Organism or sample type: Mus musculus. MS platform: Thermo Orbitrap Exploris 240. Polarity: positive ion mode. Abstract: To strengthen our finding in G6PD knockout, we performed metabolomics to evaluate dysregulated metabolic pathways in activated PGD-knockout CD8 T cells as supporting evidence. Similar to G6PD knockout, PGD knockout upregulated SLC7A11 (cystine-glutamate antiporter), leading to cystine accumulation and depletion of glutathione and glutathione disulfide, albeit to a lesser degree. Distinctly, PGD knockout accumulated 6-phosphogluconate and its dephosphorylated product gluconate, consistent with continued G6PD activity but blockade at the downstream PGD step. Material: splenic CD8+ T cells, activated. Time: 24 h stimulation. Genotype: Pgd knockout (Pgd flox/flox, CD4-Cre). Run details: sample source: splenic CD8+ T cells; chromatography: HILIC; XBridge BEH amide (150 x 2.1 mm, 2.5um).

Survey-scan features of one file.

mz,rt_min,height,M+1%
122.096,1.21,2.0e6,-
239.149,1.28,3.8e6,-
132.102,1.28,7.9e5,-
122.096,1.37,2.1e6,-
144.982,1.43,2.1e6,-
195.122,1.55,5.1e6,-
239.149,1.57,3.7e6,-
157.133,1.60,1.7e6,-
146.980,1.60,9.2e5,-
132.102,1.60,7.6e5,-
122.096,1.65,1.9e6,-
195.122,1.68,5.2e6,-
239.149,1.68,3.8e6,-
178.159,1.82,1.1e6,-
235.913,1.86,1.6e6,-
146.980,1.86,9.4e5,-
151.096,1.86,9.2e5,-
195.123,1.88,5.8e6,-
239.149,1.88,3.9e6,-
532.354,1.90,1.9e7,35
504.323,1.90,1.5e7,33
545.350,1.90,3.7e6,34
157.133,1.90,3.5e6,-
560.386,1.90,1.3e6,36
586.402,1.90,1.1e6,38
139.123,1.91,3.3e6,-
122.096,1.91,2.4e6,-
559.215,1.91,7.7e5,37
344.228,1.93,1.1e6,12
122.096,1.95,2.4e6,-
355.063,2.08,1.3e6,19
372.293,2.21,6.4e6,24
139.123,2.21,2.9e6,-
529.248,2.21,1.7e6,31
484.190,2.21,1.0e6,26
132.102,2.21,8.7e5,-
358.278,2.23,8.3e5,16
344.262,2.24,1.1e7,22
330.246,2.26,1.2e6,16
625.216,2.26,1.0e6,37
316.231,2.28,2.0e6,18
888.642,2.28,8.5e5,51
602.464,2.29,5.7e6,37
630.495,2.29,3.8e6,38
850.253,2.29,3.1e6,79
122.096,2.29,2.6e6,-
658.527,2.29,1.7e6,41
674.289,2.29,1.6e6,27
924.271,2.29,1.6e6,88
150.128,2.29,1.4e6,-
178.159,2.29,1.2e6,-
818.564,2.29,1.1e6,35
860.611,2.29,9.4e5,50
136.112,2.29,6.8e5,-
708.513,2.31,8.3e6,49
574.432,2.31,5.2e6,35
776.234,2.31,5.1e6,72
721.508,2.31,3.7e6,52
546.401,2.31,3.3e6,33
149.023,2.31,1.3e6,-
680.481,2.32,2.3e7,46
663.454,2.32,7.8e6,46
702.215,2.32,6.8e6,67
518.370,2.32,2.9e6,28
654.334,2.32,2.7e6,35
736.544,2.32,1.9e6,51
466.176,2.32,1.5e6,18
532.385,2.32,1.0e6,32
780.571,2.32,8.6e5,54
656.228,2.32,7.0e5,52
628.196,2.34,8.2e6,58
554.177,2.34,7.6e6,51
436.343,2.34,7.1e6,28
449.338,2.34,1.3e6,25
536.429,2.34,1.1e6,28
464.374,2.34,9.3e5,25
391.285,2.36,4.3e7,26
149.024,2.36,3.9e6,6
407.386,2.36,3.8e6,21
480.158,2.36,1.9e6,35
538.445,2.36,1.8e6,29
582.208,2.36,8.8e5,47
398.363,2.36,7.1e5,23
379.355,2.36,6.9e5,18
340.358,2.37,5.6e6,23
463.132,2.37,4.2e6,39
371.102,2.37,4.0e6,26
279.159,2.37,2.2e6,15
336.313,2.39,2.4e7,20
139.123,2.39,4.9e6,6
157.134,2.39,4.3e6,-
389.113,2.39,4.2e6,29
326.342,2.39,3.8e6,21
351.324,2.39,2.4e6,16
445.121,2.39,2.2e6,30
210.196,2.39,1.1e6,8
508.189,2.39,9.9e5,34
185.165,2.39,9.9e5,-
288.269,2.39,9.7e5,17
246.152,2.39,8.9e5,-
